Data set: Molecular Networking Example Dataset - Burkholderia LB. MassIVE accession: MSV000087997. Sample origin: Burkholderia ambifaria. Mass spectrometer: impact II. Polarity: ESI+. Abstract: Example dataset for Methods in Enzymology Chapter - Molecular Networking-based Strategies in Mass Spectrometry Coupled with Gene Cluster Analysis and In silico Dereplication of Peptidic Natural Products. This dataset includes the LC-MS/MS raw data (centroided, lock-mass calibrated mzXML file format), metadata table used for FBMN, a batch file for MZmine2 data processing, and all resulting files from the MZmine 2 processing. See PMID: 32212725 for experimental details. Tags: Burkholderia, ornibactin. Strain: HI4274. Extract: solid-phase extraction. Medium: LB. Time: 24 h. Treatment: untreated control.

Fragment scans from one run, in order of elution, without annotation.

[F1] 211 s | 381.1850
381.1850(1.000)
354.1349(0.106)
309.0796(0.055)
215.1396(0.101)
110.0713(0.101)
86.0599(0.197)
70.0649(0.143)

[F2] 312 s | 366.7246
294.1566(0.149)
116.0707(1.000)
110.0717(0.550)
70.0651(0.283)

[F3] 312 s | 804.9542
638.3504(0.041)
530.2979(1.000)
527.2830(0.033)
409.2441(0.030)
399.2036(0.030)
376.2239(0.069)
308.1974(0.044)
302.1509(0.091)
274.1563(0.023)
229.1550(0.934)
155.0816(0.131)
70.0653(0.025)

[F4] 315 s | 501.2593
501.2578(0.044)
408.1945(0.022)
337.2254(0.051)
261.1243(0.051)
245.1290(0.039)
233.1290(0.045)
230.1141(1.000)
217.1352(0.046)
213.0877(0.094)
204.1390(0.023)
183.1504(0.081)
155.0820(0.098)
116.0715(0.063)
110.0722(0.034)
86.0973(0.044)
70.0653(0.371)

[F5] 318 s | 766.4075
766.4174(0.093)
594.3249(0.083)
530.2980(0.904)
399.2040(0.034)
376.2239(0.064)
365.2192(0.092)
337.2242(0.076)
302.1502(0.094)
275.1873(0.032)
274.1553(0.023)
261.1233(0.030)
244.1295(0.041)
230.1584(0.130)
229.1550(1.000)
183.1500(0.029)
155.0819(0.168)
127.0865(0.047)
70.0654(0.046)

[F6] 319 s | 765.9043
594.3264(0.086)
530.2974(0.925)
399.2037(0.034)
376.2233(0.068)
365.2190(0.099)
337.2245(0.074)
302.1506(0.101)
274.1552(0.029)
261.1243(0.036)
245.1294(0.031)
230.1581(0.124)
229.1549(1.000)
183.1491(0.028)
155.0816(0.171)
127.0873(0.050)
70.0654(0.045)

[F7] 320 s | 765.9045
594.3259(0.089)
530.2980(0.958)
399.2044(0.039)
376.2238(0.065)
365.2189(0.096)
337.2239(0.090)
302.1507(0.093)
274.1555(0.028)
261.1240(0.032)
245.1304(0.021)
233.1290(0.023)
230.1583(0.114)
229.1550(1.000)
217.1337(0.021)
183.1496(0.027)
155.0819(0.162)
127.0867(0.049)
70.0653(0.044)

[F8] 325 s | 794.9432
530.2974(0.698)
399.2033(0.024)
376.2236(0.069)
302.1505(0.100)
284.1397(0.020)
274.1559(0.024)
229.1548(1.000)
155.0816(0.125)
70.0653(0.022)

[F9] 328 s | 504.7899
504.7893(0.041)
468.2469(0.053)
339.2028(0.061)
329.1832(0.029)
325.1873(0.037)
230.1136(1.000)
226.1193(0.151)
213.0876(0.084)
197.1287(0.039)
169.1341(0.026)
133.0616(0.038)
115.0872(0.021)
101.0712(0.040)
86.0969(0.028)
72.0809(0.040)
70.0652(0.233)

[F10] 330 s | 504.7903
504.7890(0.044)
468.2449(0.049)
339.2033(0.059)
329.1819(0.030)
325.1869(0.040)
230.1137(1.000)
226.1192(0.148)
213.0873(0.083)
197.1283(0.048)
169.1340(0.031)
133.0608(0.046)
115.0870(0.027)
101.0711(0.049)
72.0807(0.036)
70.0652(0.234)

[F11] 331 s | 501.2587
501.2579(0.047)
337.2244(0.041)
261.1241(0.040)
245.1286(0.030)
233.1295(0.052)
230.1137(1.000)
217.1340(0.033)
213.0871(0.097)
183.1496(0.067)
155.0818(0.107)
120.0809(0.045)
86.0967(0.030)
70.0652(0.337)

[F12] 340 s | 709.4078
709.4062(0.265)
700.3997(0.043)
638.3520(0.036)
602.3408(0.034)
566.3302(0.306)
545.2933(0.040)
538.3346(0.045)
453.2464(0.114)
425.2509(0.031)
391.2344(0.033)
340.1611(0.051)
332.1950(0.056)
326.2090(0.024)
316.1880(0.101)
230.1135(0.051)
226.1187(0.035)
215.1393(1.000)
211.1437(0.032)
199.1092(0.022)
183.1496(0.026)
101.0712(0.047)
70.0652(0.102)

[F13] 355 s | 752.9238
752.9213(0.453)
653.3617(0.747)
638.3494(0.107)
635.3517(0.046)
545.2936(0.067)
540.2779(0.058)
537.3040(0.059)
522.2654(0.040)
453.2455(0.239)
425.2504(0.107)
409.2438(0.047)
360.1912(0.140)
357.1875(0.049)
340.1616(0.319)
316.1870(0.138)
308.1970(0.044)
296.1967(0.043)
230.1131(0.058)
226.1186(0.154)
215.1390(1.000)
173.1290(0.047)
70.0653(0.108)

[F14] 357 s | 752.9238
752.9221(0.486)
653.3611(0.747)
638.3501(0.109)
635.3505(0.041)
620.3401(0.048)
545.2936(0.070)
540.2786(0.050)
537.3031(0.054)
522.2672(0.048)
453.2460(0.240)
425.2514(0.093)
409.2455(0.046)
360.1920(0.135)
340.1622(0.340)
316.1869(0.141)
308.1973(0.052)
296.1967(0.057)
230.1131(0.059)
226.1189(0.161)
215.1392(1.000)
173.1288(0.053)
70.0651(0.112)

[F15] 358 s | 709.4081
709.4050(0.262)
707.3386(0.052)
700.3989(0.042)
638.3503(0.036)
566.3298(0.328)
545.2938(0.035)
538.3358(0.048)
453.2463(0.108)
409.2449(0.034)
392.1813(0.046)
340.1613(0.058)
332.1956(0.059)
316.1867(0.118)
308.1958(0.036)
261.1236(0.026)
230.1145(0.047)
227.1033(0.035)
215.1390(1.000)
211.1438(0.047)
183.1492(0.033)
101.0708(0.047)
70.0651(0.110)

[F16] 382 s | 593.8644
593.8597(0.161)
486.7773(0.026)
438.2717(0.035)
325.1870(0.103)
244.1291(1.000)
226.1183(0.108)
211.1450(0.052)
186.1230(0.060)
169.1330(0.034)
147.0766(0.157)
130.0497(0.030)
116.0707(0.031)
86.0968(0.020)
70.0649(0.176)

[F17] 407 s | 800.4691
800.4654(1.000)
572.3184(0.043)
475.2663(0.138)
447.2710(0.087)
439.2921(0.037)
362.1818(0.886)
334.1865(0.146)
261.1224(0.026)
249.0979(0.351)
244.1289(0.240)
230.1572(0.074)
229.1543(0.553)
221.1028(0.088)
211.1444(0.228)
183.1487(0.192)
147.0768(0.032)
110.0714(0.142)
70.0652(0.108)

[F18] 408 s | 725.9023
725.9014(0.293)
724.3788(0.066)
624.3722(0.268)
583.3252(0.095)
395.2682(0.044)
296.1970(0.100)
245.1133(1.000)
229.1544(0.092)
215.1397(0.036)
197.1293(0.054)
148.0625(0.050)
70.0653(0.156)

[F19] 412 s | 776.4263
776.4250(0.486)
725.4191(0.298)
626.3525(0.067)
583.3279(0.118)
530.2982(0.097)
455.2686(0.048)
376.2244(0.043)
344.1825(0.076)
331.1625(0.096)
245.1138(1.000)
230.1137(0.137)
211.1445(0.052)
197.1284(0.078)
70.0651(0.102)

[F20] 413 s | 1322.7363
1322.7384(1.000)
1078.6305(0.052)
950.5711(0.024)
827.4319(0.291)
583.3245(0.069)
496.3145(0.146)
468.3213(0.014)
455.2674(0.030)
397.2456(0.048)
298.1765(0.014)

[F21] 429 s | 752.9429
752.9417(0.183)
459.2599(0.035)
360.1918(1.000)
263.1390(0.265)
229.1554(0.040)
211.1447(0.028)
183.1486(0.027)
126.0547(0.021)
70.0654(0.063)

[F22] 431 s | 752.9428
459.2603(0.036)
360.1921(1.000)
263.1392(0.257)
229.1551(0.023)
211.1443(0.029)
70.0651(0.049)

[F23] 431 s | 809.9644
638.3496(0.021)
459.2606(0.038)
360.1918(1.000)
301.2483(0.029)
263.1393(0.176)
228.1346(0.022)
200.1394(0.035)
70.0653(0.025)

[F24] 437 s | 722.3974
722.3956(1.000)
496.3117(0.050)
397.2448(0.187)
369.2505(0.051)
344.1820(0.140)
298.1763(0.246)
296.1976(0.095)
229.1552(0.143)
227.1025(0.068)
211.1434(0.043)
199.1079(0.168)
197.1284(0.103)
171.1130(0.110)
70.0648(0.105)

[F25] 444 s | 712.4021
712.4016(0.307)
464.2890(0.039)
344.1812(0.149)
244.1292(1.000)
229.1551(0.288)
199.1080(0.034)
147.0766(0.111)
70.0651(0.171)

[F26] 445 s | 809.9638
638.3515(0.020)
459.2598(0.040)
360.1918(1.000)
263.1391(0.188)
228.1340(0.021)
200.1396(0.027)
70.0651(0.025)

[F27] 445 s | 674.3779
674.3766(1.000)
615.3619(0.058)
455.2353(0.045)
365.2189(0.047)
326.2086(0.050)
261.1226(0.140)
245.1293(0.047)
233.1284(0.122)
217.1335(0.140)
211.1445(0.155)
183.1494(0.179)
116.0704(0.144)
70.0652(0.130)

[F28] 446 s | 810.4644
459.2603(0.040)
360.1922(1.000)
263.1391(0.199)
228.1352(0.021)
200.1395(0.027)
70.0652(0.026)

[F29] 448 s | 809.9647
459.2597(0.040)
360.1917(1.000)
263.1387(0.180)
228.1344(0.025)
200.1393(0.027)
70.0648(0.027)

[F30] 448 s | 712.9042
344.1832(0.096)
244.1296(1.000)
229.1546(0.511)
212.1036(0.042)
183.1490(0.051)
70.0653(0.232)

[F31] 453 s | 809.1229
809.1218(0.552)
807.4432(0.079)
799.4683(0.066)
583.3235(0.122)
453.2441(0.052)
360.1912(0.509)
342.1799(0.063)
245.1130(1.000)
230.1132(0.082)
215.1380(0.049)
197.1280(0.069)
186.1231(0.043)
86.0964(0.041)
70.0651(0.112)

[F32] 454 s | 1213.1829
1213.1787(1.000)
827.4301(0.185)
583.3237(0.169)
455.2647(0.066)
342.1807(0.040)
245.1127(0.433)

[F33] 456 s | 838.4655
836.9606(0.088)
827.4272(0.056)
653.3595(0.107)
583.3224(0.102)
455.2644(0.063)
453.2451(0.073)
342.1798(0.072)
245.1126(1.000)
229.1536(0.089)
169.1315(0.023)
86.0962(0.040)
70.0648(0.070)

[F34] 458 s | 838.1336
838.1321(0.601)
827.4255(0.053)
653.3599(0.121)
583.3234(0.110)
472.2916(0.029)
455.2652(0.066)
453.2431(0.066)
355.1607(0.029)
342.1806(0.068)
296.1968(0.042)
245.1123(1.000)
229.1546(0.072)
226.1181(0.047)
197.1276(0.033)
86.0964(0.034)
70.0650(0.072)

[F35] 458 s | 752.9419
360.1915(1.000)
263.1385(0.337)
229.1551(0.055)
126.0537(0.027)
70.0648(0.060)

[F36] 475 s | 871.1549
871.1562(0.958)
865.1523(0.044)
653.3622(0.182)
583.3250(0.190)
540.2775(0.029)
472.2929(0.041)
455.2666(0.089)
453.2455(0.117)
344.1816(1.000)
340.1611(0.112)
326.1712(0.039)
296.1976(0.069)
230.1136(0.025)
229.1186(0.062)
227.1032(0.255)
199.1082(0.087)
101.0704(0.034)
70.0648(0.068)

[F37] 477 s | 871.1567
871.1546(1.000)
865.1528(0.037)
842.9837(0.052)
653.3613(0.164)
583.3226(0.159)
472.2914(0.032)
455.2625(0.082)
453.2441(0.104)
395.2642(0.028)
344.1807(0.986)
340.1605(0.101)
247.1289(0.047)
229.1180(0.070)
227.1022(0.229)
199.1071(0.091)
169.1334(0.028)
101.0700(0.031)
70.0646(0.071)

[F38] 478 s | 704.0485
704.0468(1.000)
245.1127(0.045)
183.1489(0.257)
86.0960(0.145)
70.0648(0.381)

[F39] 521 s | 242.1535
242.1532(1.000)
184.0747(0.217)
172.0749(0.131)
159.0670(0.600)
120.0801(0.032)

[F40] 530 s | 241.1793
186.0901(0.149)
173.0825(1.000)
159.0668(0.689)

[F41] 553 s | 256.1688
256.1685(1.000)
198.0903(0.126)
184.0748(0.446)
173.0827(0.241)
144.0809(0.034)

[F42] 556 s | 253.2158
212.1061(0.065)
200.1062(0.041)
198.0903(0.194)
186.0905(0.116)
184.0748(0.255)
174.0901(0.036)
173.0827(1.000)
144.0800(0.182)
130.0643(0.037)

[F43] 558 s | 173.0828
173.0825(1.000)
144.0799(0.868)
130.0648(0.159)
118.0641(0.062)
103.0535(0.035)

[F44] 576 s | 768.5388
398.2402(1.000)
393.2852(0.174)
376.2587(0.462)
229.1534(0.027)

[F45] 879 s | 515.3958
515.3973(0.366)
387.2424(0.175)
350.2585(1.000)
313.2058(0.124)
295.1954(0.172)
231.1439(0.381)
223.0494(0.201)
131.0018(0.121)
112.0283(0.292)
85.1019(0.052)
71.0853(0.032)

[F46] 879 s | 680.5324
515.3978(0.341)
387.2435(0.029)
353.2673(1.000)
350.2592(0.791)
231.1435(0.134)

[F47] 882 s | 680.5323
515.3981(0.366)
387.2432(0.030)
353.2674(1.000)
350.2591(0.813)
231.1436(0.170)

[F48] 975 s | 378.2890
378.2890(1.000)
341.2379(0.167)
323.2270(0.288)
223.0490(0.084)
131.0017(0.317)

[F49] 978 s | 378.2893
378.2889(1.000)
341.2355(0.230)
323.2265(0.332)
223.0497(0.141)
131.0015(0.425)

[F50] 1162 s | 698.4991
698.4979(0.242)
653.4380(0.119)
119.0857(1.000)
91.0547(0.043)
